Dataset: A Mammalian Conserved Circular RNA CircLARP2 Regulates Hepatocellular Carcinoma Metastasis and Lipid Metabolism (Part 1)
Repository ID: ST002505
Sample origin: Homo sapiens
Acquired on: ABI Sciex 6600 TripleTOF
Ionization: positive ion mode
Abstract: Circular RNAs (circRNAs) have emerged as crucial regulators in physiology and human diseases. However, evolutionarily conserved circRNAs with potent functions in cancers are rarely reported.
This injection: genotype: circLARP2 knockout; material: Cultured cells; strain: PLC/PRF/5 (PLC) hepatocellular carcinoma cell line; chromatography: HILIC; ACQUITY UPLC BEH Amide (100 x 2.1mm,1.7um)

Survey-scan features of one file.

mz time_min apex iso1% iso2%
204.0862 0.79 3.8e6 - -
298.0960 0.81 1.3e7 11 -
210.1330 0.81 8.7e6 - -
232.1537 0.82 1.1e7 13 -
230.1242 0.82 2.9e6 - -
285.1049 0.82 2.2e6 - -
485.3573 0.82 1.6e6 - -
226.0444 0.84 1.8e7 13 -
205.0967 0.84 1.2e7 12 -
216.9222 0.84 1.0e7 - -
265.1111 0.84 6.8e6 12 -
232.1149 0.84 5.6e6 - -
246.1694 0.84 5.0e6 16 -
223.1411 0.84 4.7e6 - -
218.9192 0.84 3.5e6 - -
226.9508 0.85 2.5e7 - -
210.0496 0.85 2.3e7 10 -
249.0604 0.85 1.7e7 14 -
312.0397 0.85 8.2e6 - -
206.0394 0.85 4.2e6 - -
316.2111 0.85 3.4e6 16 -
346.0242 0.85 3.2e6 - -
232.8960 0.85 2.4e6 - -
362.0188 0.85 2.3e6 - -
294.9382 0.85 2.2e6 - -
242.0183 0.85 2.2e6 - -
397.1288 0.85 1.9e6 - -
221.0179 0.85 1.7e6 - -
385.0347 0.85 1.7e6 - -
280.0913 0.86 1.5e7 9 -
242.9249 0.86 6.2e6 - -
202.0857 0.88 2.5e7 14 -
258.1095 0.88 1.9e7 8 -
219.1122 0.88 1.6e7 15 -
303.1768 0.88 3.4e6 - -
226.0234 0.88 3.1e6 - -
265.0343 0.88 2.5e6 - -
599.3888 0.88 2.4e6 - -
205.1307 0.88 1.9e6 - -
239.1150 0.88 1.9e6 - -
328.0137 0.88 1.8e6 - -
245.1354 0.88 1.6e6 - -
306.2630 0.89 1.9e7 17 -
296.0652 0.89 9.1e6 13 -
252.0921 0.89 7.3e6 13 -
431.0936 0.89 5.4e6 31 -
284.2189 0.89 3.8e6 - -
200.2004 0.89 3.5e6 - -
295.1774 0.89 2.6e6 - -
367.1313 0.89 2.4e6 - -
328.2451 0.89 2.3e6 - -
350.2890 0.89 2.2e6 - -
279.2035 0.89 1.9e6 - -
267.1852 0.89 1.6e6 - -
259.1509 0.89 1.6e6 - -
344.1418 0.91 5.7e6 18 -
269.2005 0.91 4.2e6 16 -
239.0884 0.91 3.8e6 - -
317.1927 0.91 2.5e6 - -
255.0621 0.91 1.6e6 - -
430.2422 0.92 3.3e6 - -
378.3202 0.92 2.9e6 - -
234.2057 0.92 1.6e6 - -
328.2239 0.95 6.5e6 - -
372.2500 0.95 4.5e6 - -
268.2240 0.95 1.6e6 - -
334.2942 0.97 2.6e7 18 -
228.2315 0.99 9.3e6 15 -
273.0902 0.99 5.4e6 29 -
228.1951 0.99 3.7e6 - -
266.1509 0.99 2.2e6 - -
203.1208 0.99 1.8e6 - -
202.2160 1.00 5.7e6 - -
211.1223 1.01 2.5e7 13 -
436.3157 1.01 1.6e7 30 -
393.2846 1.01 1.1e7 23 -
312.2500 1.01 9.1e6 - -
356.2761 1.01 5.6e6 - -
421.3159 1.03 9.7e6 22 -
463.3629 1.03 9.6e6 34 -
460.2679 1.03 9.0e6 - -
449.3473 1.03 8.9e6 29 -
415.2097 1.03 8.0e6 - -
453.1660 1.03 7.2e6 - -
260.2578 1.03 3.5e6 - -
241.1328 1.03 3.1e6 - -
350.2082 1.03 2.5e6 - -
272.2575 1.03 2.0e6 - -
334.2342 1.03 1.8e6 - -
294.2419 1.04 1.7e6 - -
348.3098 1.05 8.0e6 - -
428.3332 1.05 6.7e6 - -
238.0923 1.05 5.0e6 - -
450.3776 1.05 4.7e6 - -
400.2807 1.05 4.5e6 - -
291.2422 1.09 5.5e6 - -
227.1442 1.09 3.0e6 - -
296.2549 1.10 1.3e7 - -
356.2550 1.10 7.4e6 - -
300.2888 1.11 1.2e7 - -
359.1815 1.12 5.6e6 - -
445.2546 1.12 3.9e6 - -
217.8649 1.12 3.9e6 - -
303.1726 1.12 2.9e6 - -
227.1536 1.13 2.8e6 - -
344.2786 1.13 4.7e6 - -
246.1517 1.13 3.7e6 - -
356.2547 1.13 3.4e6 - -
555.5246 1.14 2.8e6 - -
334.2943 1.15 6.9e6 - -
316.2837 1.15 3.8e6 - -
217.8684 1.16 3.1e6 - -
212.2367 1.17 3.1e6 - -
245.2662 1.17 2.9e6 - -
318.2394 1.17 6.6e6 - -
261.2205 1.17 2.0e6 - -
258.2783 1.18 3.1e6 - -
214.2521 1.18 2.5e6 - -
332.3149 1.19 4.9e6 - -
370.2939 1.19 4.5e6 - -
200.2367 1.19 2.9e6 - -
302.2680 1.19 2.0e6 - -
299.1565 1.19 1.9e6 - -
358.2939 1.19 1.8e6 - -
244.2628 1.19 1.9e7 - -
286.3096 1.19 1.1e7 17 -
278.2470 1.19 5.1e6 - -
242.2470 1.19 2.0e6 - -
363.2782 1.22 2.1e6 - -
272.2576 1.25 2.4e7 18 -
254.2471 1.25 2.0e7 17 -
434.3828 1.32 1.1e7 26 -
304.2840 1.32 5.9e6 - -
343.3312 1.32 5.0e6 - -
290.2831 1.32 4.7e6 - -
336.2291 1.32 2.9e6 - -
664.4600 1.32 2.9e6 - -
708.4866 1.32 2.0e6 - -
542.3226 1.32 1.6e6 - -
328.3200 1.33 3.4e6 - -
368.3125 1.36 2.4e7 25 -
284.2939 1.36 2.0e7 21 -
320.2552 1.36 1.5e7 21 -
412.3385 1.36 1.4e7 25 -
620.4348 1.36 2.5e6 - -
341.3153 1.36 2.0e6 - -
633.5702 1.36 1.8e6 - -
280.2627 1.38 1.8e7 16 -
324.2865 1.38 7.2e6 21 -
296.2575 1.38 4.6e6 - -
369.3466 1.38 3.0e6 - -
279.2310 1.38 2.4e6 - -
390.1083 1.38 2.1e6 - -
530.3462 1.39 5.1e6 - -
263.2362 1.39 2.6e6 - -
576.4088 1.39 2.3e6 - -
301.1402 1.41 1.2e7 - -
468.3073 1.41 6.5e6 32 -
259.2818 1.41 4.2e6 - -
485.2886 1.41 3.9e6 - -
286.2732 1.41 3.1e6 - -
507.2708 1.41 2.2e6 - -
502.3148 1.41 2.0e6 - -
404.1369 1.42 1.8e6 - -
258.2785 1.45 2.3e7 - -
279.1584 1.45 1.8e7 19 -
445.2551 1.45 4.9e6 31 -
596.3332 1.45 3.2e6 - -
209.0803 1.45 3.1e6 - -
516.3050 1.45 3.0e6 - -
590.3203 1.45 2.4e6 44 -
342.1668 1.45 2.0e6 - -
398.3254 1.47 2.2e7 25 4
237.1380 1.47 1.3e7 19 -
200.2003 1.47 4.3e6 16 -
522.3180 1.47 3.3e6 28 -
548.2738 1.47 3.0e6 33 -
324.2163 1.47 2.4e6 - -
385.2726 1.47 2.3e6 25 -
268.2628 1.48 3.3e6 24 -
228.2681 1.48 3.1e6 15 -
242.2836 1.48 2.2e6 18 -
358.9791 1.50 1.1e7 10 54
272.2940 1.50 5.1e6 - -
554.2863 1.50 4.3e6 34 -
570.2555 1.50 2.1e6 29 -
526.2917 1.51 2.2e7 28 5
544.3386 1.51 1.1e7 29 -
495.2567 1.51 9.8e6 34 5
572.3334 1.51 3.0e6 29 -
511.2519 1.51 2.9e6 36 -
360.3463 1.51 2.3e6 29 -
722.5036 1.51 2.3e6 46 -
452.3122 1.51 2.3e6 29 -
443.2394 1.51 1.7e6 - -
332.3304 1.53 1.5e7 25 4
298.2733 1.53 5.5e6 22 -
314.3409 1.53 4.2e6 24 -
678.4772 1.53 3.3e6 42 -
273.0903 1.53 2.4e6 20 -
